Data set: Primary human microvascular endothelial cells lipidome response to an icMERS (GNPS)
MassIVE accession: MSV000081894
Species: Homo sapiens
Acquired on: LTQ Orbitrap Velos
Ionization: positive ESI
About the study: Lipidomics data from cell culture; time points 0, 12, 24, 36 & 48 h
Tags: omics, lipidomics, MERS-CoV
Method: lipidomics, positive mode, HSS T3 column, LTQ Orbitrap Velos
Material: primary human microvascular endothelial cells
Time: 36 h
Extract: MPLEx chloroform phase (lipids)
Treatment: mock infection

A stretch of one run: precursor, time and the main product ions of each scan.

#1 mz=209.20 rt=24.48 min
above 33% of base peak: m/z 149.057 173.135 191.087
8-33%: m/z 167.055
below 8%: m/z 81.092 125.077 139.136 192.231

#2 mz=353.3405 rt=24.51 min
above 33% of base peak: m/z 95.085 97.101 109.101 111.117 123.117 137.133 151.148 191.180
8-33%: m/z 121.101 125.133 127.112 135.117 149.133 163.149 165.164 177.164 179.180 193.196

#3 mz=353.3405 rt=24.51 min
above 33% of base peak: m/z 95.077 109.098 123.113 137.102 151.166 191.185 317.341 335.332
8-33%: m/z 97.136 111.140 125.082 127.073 149.105 179.187 207.239 233.144 275.311 309.243

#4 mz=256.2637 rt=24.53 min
above 33% of base peak: m/z 221.213 238.230 239.189
8-33%: m/z 196.190 203.187
below 8%: m/z 138.178 165.130 197.142

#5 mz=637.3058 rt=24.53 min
above 33% of base peak: m/z 581.240 637.304
8-33%: m/z 353.188 393.087 525.179
below 8%: m/z 310.283 337.024 469.117 581.323

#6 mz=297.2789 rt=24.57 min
above 33% of base peak: m/z 297.279
8-33%: m/z 95.086 109.101 279.269
below 8%: m/z 97.101 111.081 111.117 121.102 123.117 125.132 135.117 137.133 139.112 149.132 151.148 163.149 247.243 279.233

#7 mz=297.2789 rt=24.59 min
above 33% of base peak: m/z 279.263
8-33%: m/z 227.252 261.282 265.264
below 8%: m/z 157.124 171.168 209.168 247.293 251.280

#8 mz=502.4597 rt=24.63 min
above 33% of base peak: m/z 363.363 390.377
below 8%: m/z 140.124 251.204 485.352

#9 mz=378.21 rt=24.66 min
above 33% of base peak: m/z 109.101 123.117 136.076 319.301 322.202 360.325
8-33%: m/z 95.085 154.048 181.081 207.224 227.924 237.227 239.889 321.197 336.264

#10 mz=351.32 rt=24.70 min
above 33% of base peak: m/z 293.294 333.344
8-33%: m/z 123.161 137.106 165.142 295.250 315.280
below 8%: m/z 95.109 111.145 191.216 205.181 225.188

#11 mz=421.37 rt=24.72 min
above 33% of base peak: m/z 403.353
8-33%: m/z 376.323 385.398
below 8%: m/z 151.127 154.961 279.329 293.284 361.304 363.420 365.132 375.335 404.279

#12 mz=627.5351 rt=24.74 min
above 33% of base peak: m/z 341.312 610.395
8-33%: m/z 242.283 609.782
below 8%: m/z 203.228 269.240 339.344 515.398

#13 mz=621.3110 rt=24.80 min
above 33% of base peak: m/z 565.259
8-33%: m/z 566.246
below 8%: m/z 603.535 612.178

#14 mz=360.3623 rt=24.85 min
above 33% of base peak: m/z 360.363
8-33%: m/z 91.054 268.300
below 8%: m/z 262.217

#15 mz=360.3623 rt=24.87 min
above 33% of base peak: m/z 262.254 268.312 342.304 343.362
8-33%: m/z 91.092 107.093 234.170 284.136 297.265
below 8%: m/z 175.117 219.221 220.220 233.262 247.264 270.203 291.265 292.276 300.256

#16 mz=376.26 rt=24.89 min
above 33% of base peak: m/z 358.318 359.314
8-33%: m/z 109.099 250.227 293.274 302.289 341.308 357.366
below 8%: m/z 111.135 113.112 127.159 222.118 236.265 278.116 292.237 306.338 331.322 339.671

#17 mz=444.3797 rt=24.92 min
above 33% of base peak: m/z 388.365 399.388 427.427
8-33%: m/z 161.071 162.974 188.242 216.100 318.291 321.316 324.331 343.290 351.431 367.200 371.455 389.312 409.395 425.744 435.386

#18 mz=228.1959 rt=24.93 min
above 33% of base peak: m/z 95.085 109.101 175.148 193.159 210.186 228.196
8-33%: m/z 97.101 111.080 119.086 123.117 133.101 137.096 147.117 149.133 151.148 211.170
below 8%: m/z 135.117 151.112

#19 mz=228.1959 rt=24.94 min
above 33% of base peak: m/z 175.146 193.135 211.168
8-33%: m/z 210.204

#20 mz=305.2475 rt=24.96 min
above 33% of base peak: m/z 175.112 305.247
8-33%: m/z 135.081 149.096 151.076 165.091
below 8%: m/z 95.085 109.101 123.117 147.081 161.096 177.127 179.107 189.127 203.144 217.159 221.154 287.238

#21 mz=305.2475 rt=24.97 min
above 33% of base peak: m/z 175.136 287.267
8-33%: m/z 135.075 149.067 151.193 163.197 165.152 177.128 203.234 231.246
below 8%: m/z 161.204 193.137 217.180 221.262 249.316 259.200

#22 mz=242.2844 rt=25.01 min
above 33% of base peak: m/z 56.915 71.050 143.172 224.258 225.174
8-33%: m/z 125.113 157.104 189.162 196.190 200.126 207.221
below 8%: m/z 130.077 141.166 181.126 183.021 197.254 237.215

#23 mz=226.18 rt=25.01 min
above 33% of base peak: m/z 226.181
8-33%: m/z 163.149 173.133 180.175 191.144 208.170 209.154
below 8%: m/z 93.070 95.085 107.086 111.081 121.101 131.086 147.117 149.133 180.138 181.159 198.186

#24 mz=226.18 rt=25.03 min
above 33% of base peak: m/z 173.138 191.145 208.126 209.124

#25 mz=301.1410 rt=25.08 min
above 33% of base peak: m/z 217.267 270.333 283.225 284.257
8-33%: m/z 135.134 163.208 201.803 203.195 223.172 227.253 231.192 257.251 259.234 265.198 267.300 271.315 273.283 282.291

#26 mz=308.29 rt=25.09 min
above 33% of base peak: m/z 192.242 273.303 291.337
8-33%: m/z 135.143 138.062 150.096 163.200 164.167 175.197 178.198 180.227 194.190 207.193 220.234 234.279 250.310 252.317 276.232

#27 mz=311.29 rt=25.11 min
above 33% of base peak: m/z 275.298 293.357
8-33%: m/z 97.128 109.138 111.153 125.141 149.159 151.138 167.217 191.212
below 8%: m/z 137.121 205.199 237.279 255.246

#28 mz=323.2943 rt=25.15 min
above 33% of base peak: m/z 109.101 113.060 123.117 137.133 323.294
8-33%: m/z 95.085 97.101 111.117 123.081 127.076 137.096 151.112 151.149 155.107 165.164 183.138 277.290 305.284

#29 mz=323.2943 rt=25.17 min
above 33% of base peak: m/z 305.255
8-33%: m/z 123.097 137.118 151.163 165.136 169.068 179.145 183.136 197.139 211.252 225.144 239.179 249.216 253.215 267.302 277.284 287.311
below 8%: m/z 221.182

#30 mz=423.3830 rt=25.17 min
above 33% of base peak: m/z 109.101 123.117 151.148 405.373
8-33%: m/z 95.085 97.101 111.081 111.117 121.101 137.096 137.133 139.112 149.133 163.149 165.164 177.164 191.180 387.363

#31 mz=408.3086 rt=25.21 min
above 33% of base peak: m/z 221.183 250.185 266.169 362.339 390.379
8-33%: m/z 123.058 220.150 222.192 248.285 249.244 363.257 389.329 391.361
below 8%: m/z 294.177 348.409 349.393 372.396 406.435

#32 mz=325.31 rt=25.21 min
above 33% of base peak: m/z 109.101 123.117 325.308
8-33%: m/z 95.085 97.101 107.086 111.117 121.101 135.117 137.133 149.133 151.148 163.149 191.180 289.289 307.301
below 8%: m/z 99.080 165.164

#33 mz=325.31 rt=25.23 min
above 33% of base peak: m/z 307.277
8-33%: m/z 123.098 283.338 289.278
below 8%: m/z 95.070 109.078 111.072 137.056 149.143 163.147 165.129 191.230 205.206 279.311

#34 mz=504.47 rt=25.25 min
above 33% of base peak: m/z 364.335 390.345 391.350 392.322
8-33%: m/z 363.357 365.345 459.290 486.380
below 8%: m/z 140.108 141.098 487.294

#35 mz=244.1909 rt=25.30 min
above 33% of base peak: m/z 163.148 181.159 227.165
8-33%: m/z 95.085 97.101 107.086 121.101 198.186 244.192
below 8%: m/z 111.080 111.117 125.096

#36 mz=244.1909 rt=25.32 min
above 33% of base peak: m/z 227.110
8-33%: m/z 198.179 216.151
below 8%: m/z 163.170 226.130

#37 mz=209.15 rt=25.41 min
above 33% of base peak: m/z 149.061 173.148 191.134
8-33%: m/z 163.151 167.084
below 8%: m/z 153.089 192.230

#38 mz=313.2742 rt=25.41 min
above 33% of base peak: m/z 313.275
8-33%: m/z 95.086 257.248
below 8%: m/z 97.101 103.076 109.101 111.117 117.091 123.117 125.132 137.133 151.149 165.165 181.084 221.227 239.238 254.286

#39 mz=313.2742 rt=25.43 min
above 33% of base peak: m/z 239.265 257.281 295.340
8-33%: m/z 81.109 109.151 137.096 205.092 221.278 255.291 263.326 267.324 268.276
below 8%: m/z 69.083 149.011 155.106 193.167 207.250 299.320

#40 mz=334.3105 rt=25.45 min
above 33% of base peak: m/z 180.175 334.311
8-33%: m/z 95.086 109.101 123.117 124.112 127.112 138.128 141.128 155.143 166.159 194.191 306.316 316.300
below 8%: m/z 169.159 190.159 208.170 317.285

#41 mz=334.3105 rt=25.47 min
above 33% of base peak: m/z 194.216 208.194 316.334
8-33%: m/z 127.169 306.350 317.363
below 8%: m/z 166.189 168.216 192.185 222.131 226.120 234.222 246.308 260.253

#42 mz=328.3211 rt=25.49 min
above 33% of base peak: m/z 310.311 311.295 328.322
8-33%: m/z 95.086 97.101 109.101 267.269 268.300
below 8%: m/z 111.117 123.117

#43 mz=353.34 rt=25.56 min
above 33% of base peak: m/z 95.086 97.101 109.101 111.117 123.117 137.133 149.133 151.149 165.164 191.180
8-33%: m/z 125.133 127.112 177.164 193.195 233.227 317.320 335.300 335.330

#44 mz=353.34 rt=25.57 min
above 33% of base peak: m/z 151.124 317.301 335.290
8-33%: m/z 95.089 109.075 123.119 165.192 179.225 191.160 193.183 233.258 293.309 309.324
below 8%: m/z 127.172 149.082 211.206 225.271 251.267

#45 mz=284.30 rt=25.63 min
above 33% of base peak: m/z 266.275 267.257
8-33%: m/z 186.226 248.276 249.267
below 8%: m/z 137.046 185.165 214.263 228.228 242.073

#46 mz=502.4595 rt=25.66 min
above 33% of base peak: m/z 363.324 390.353
below 8%: m/z 140.088 389.381 485.344

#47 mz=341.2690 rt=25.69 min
above 33% of base peak: m/z 299.189 323.259
8-33%: m/z 85.116 97.116 117.078 229.079 253.167 267.198 284.296 285.258 295.186 296.326 305.290 310.229 313.309 324.363
below 8%: m/z 165.134 203.253

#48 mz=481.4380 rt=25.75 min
above 33% of base peak: m/z 463.454
8-33%: m/z 417.447 423.425 435.522 445.488 464.460
below 8%: m/z 151.193 407.439 421.479

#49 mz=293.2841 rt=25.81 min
above 33% of base peak: m/z 123.117 293.283
8-33%: m/z 95.085 97.065 97.101 107.086 109.101 111.117 121.101 125.096 135.117 137.133 139.112 149.133 151.148 167.143 191.180 275.274

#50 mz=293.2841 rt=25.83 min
above 33% of base peak: m/z 167.196 191.228 275.334
8-33%: m/z 109.139 123.133 125.121 149.160 177.189 235.253
below 8%: m/z 95.120 135.145 139.154 163.184

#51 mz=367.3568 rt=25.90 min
above 33% of base peak: m/z 123.113 349.353
8-33%: m/z 95.109 109.132 125.146 137.077 151.184 165.178 193.194 207.223 311.245 331.344 340.393
below 8%: m/z 97.086 191.232 205.221 293.304 307.255

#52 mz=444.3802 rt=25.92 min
above 33% of base peak: m/z 223.179 224.143 257.232 386.318 388.235 389.387 409.291 426.445 427.388 435.847
8-33%: m/z 283.123 296.927 311.268 318.162 345.325 381.382 384.261 399.397

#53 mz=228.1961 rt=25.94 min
above 33% of base peak: m/z 95.085 109.101 175.149 193.159 210.186 228.196
8-33%: m/z 97.101 111.081 119.086 123.117 133.101 137.096 147.117 151.148 211.170
below 8%: m/z 135.117 149.133 151.112

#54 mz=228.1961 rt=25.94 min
above 33% of base peak: m/z 175.168 193.211 211.166
8-33%: m/z 210.224

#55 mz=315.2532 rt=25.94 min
above 33% of base peak: m/z 101.023

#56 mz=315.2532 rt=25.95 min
above 33% of base peak: m/z 99.125 101.018 199.093
8-33%: m/z 57.079 217.139
below 8%: m/z 297.253

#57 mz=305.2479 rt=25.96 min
above 33% of base peak: m/z 175.112 305.248
8-33%: m/z 135.081 149.096 151.076 165.091
below 8%: m/z 95.085 109.101 147.081 161.096 165.164 177.128 179.107 189.128 203.144 217.159 231.175 287.237

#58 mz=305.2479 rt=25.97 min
above 33% of base peak: m/z 135.039 165.130 175.145 287.249
8-33%: m/z 139.147 149.088 151.112 163.110 177.172 203.114 217.169 231.214
below 8%: m/z 161.139 189.219 205.200

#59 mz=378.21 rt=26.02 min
above 33% of base peak: m/z 360.299 361.249
8-33%: m/z 97.127 99.036 101.128 123.148 137.147 141.141 195.161 238.288 248.146 251.232 262.204 319.358 322.286 332.266 336.347 343.278

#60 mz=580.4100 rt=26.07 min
above 33% of base peak: m/z 496.369
8-33%: m/z 524.356 562.441
below 8%: m/z 497.320 525.228 563.441

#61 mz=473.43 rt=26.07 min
above 33% of base peak: m/z 361.157 417.219
8-33%: m/z 305.094
below 8%: m/z 319.110 363.173

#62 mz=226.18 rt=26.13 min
above 33% of base peak: m/z 226.181
8-33%: m/z 163.149 173.133 180.175 191.144 208.170 209.154
below 8%: m/z 93.070 95.085 107.086 111.081 121.101 131.086 147.117 149.133 180.139 181.159 198.186

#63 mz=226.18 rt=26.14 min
above 33% of base peak: m/z 173.162 191.154 208.136 209.159
below 8%: m/z 163.179

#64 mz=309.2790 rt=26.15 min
above 33% of base peak: m/z 309.279
8-33%: m/z 95.086 97.101 109.101 123.117 137.133 183.138 291.269
below 8%: m/z 111.117 113.060 141.091 151.148 165.128 165.164 179.144 179.180 207.175 273.258

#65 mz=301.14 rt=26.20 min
above 33% of base peak: m/z 217.196 245.123 283.240 284.280
8-33%: m/z 135.117 149.074 163.191 175.043 181.148 189.097 231.223 243.269 255.270 257.240 270.256 271.250
below 8%: m/z 151.184 265.290

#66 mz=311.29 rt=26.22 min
above 33% of base peak: m/z 275.306 293.301
8-33%: m/z 109.084 123.113 149.141 151.165 165.190 167.215 191.203
below 8%: m/z 95.111 111.148 137.127 177.128 205.216 235.293 253.138 279.278

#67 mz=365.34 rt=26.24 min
above 33% of base peak: m/z 347.347
8-33%: m/z 109.116 123.106 307.288 329.378
below 8%: m/z 137.174 191.230 205.217 207.214 221.278 253.257 277.223 309.337 348.416

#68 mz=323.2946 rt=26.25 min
above 33% of base peak: m/z 95.085 109.101 113.060 123.117 137.096 137.133 151.148 155.107 305.285 323.294
8-33%: m/z 97.101 123.081 127.076 141.091 151.112 165.164 179.143 277.289

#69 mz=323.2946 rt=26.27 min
above 33% of base peak: m/z 277.336 305.326
8-33%: m/z 123.158 137.140 151.153 165.210 169.145 179.209 183.171 193.202 197.203 211.188 225.239 239.225 249.301 253.236 267.266 287.300

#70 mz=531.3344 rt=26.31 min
above 33% of base peak: m/z 419.301 475.261
8-33%: m/z 140.107 264.269 265.177 377.306 404.276 419.200 473.394
below 8%: m/z 109.101 265.274 309.161 441.265

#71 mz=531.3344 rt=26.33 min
above 33% of base peak: m/z 419.341 475.290 513.549
8-33%: m/z 473.463 514.521
below 8%: m/z 377.454 457.449 495.491 496.504

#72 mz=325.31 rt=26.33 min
above 33% of base peak: m/z 109.101 123.117 325.308
8-33%: m/z 95.085 97.101 107.086 111.117 121.101 125.096 129.091 135.117 137.133 149.133 151.149 163.148 165.164 289.290 307.299

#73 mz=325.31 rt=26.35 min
above 33% of base peak: m/z 307.344
8-33%: m/z 123.119 137.182 191.198 283.240 289.314 308.282
below 8%: m/z 125.095 139.154 163.160 177.160 181.219 255.307 267.268 269.303 279.316 280.145

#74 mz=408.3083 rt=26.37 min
above 33% of base peak: m/z 221.167 250.178 266.160 362.352 390.412
8-33%: m/z 123.074 135.970 220.058 222.200 249.170 389.398 391.286
below 8%: m/z 248.151 294.260 348.385 350.368 352.192 363.436
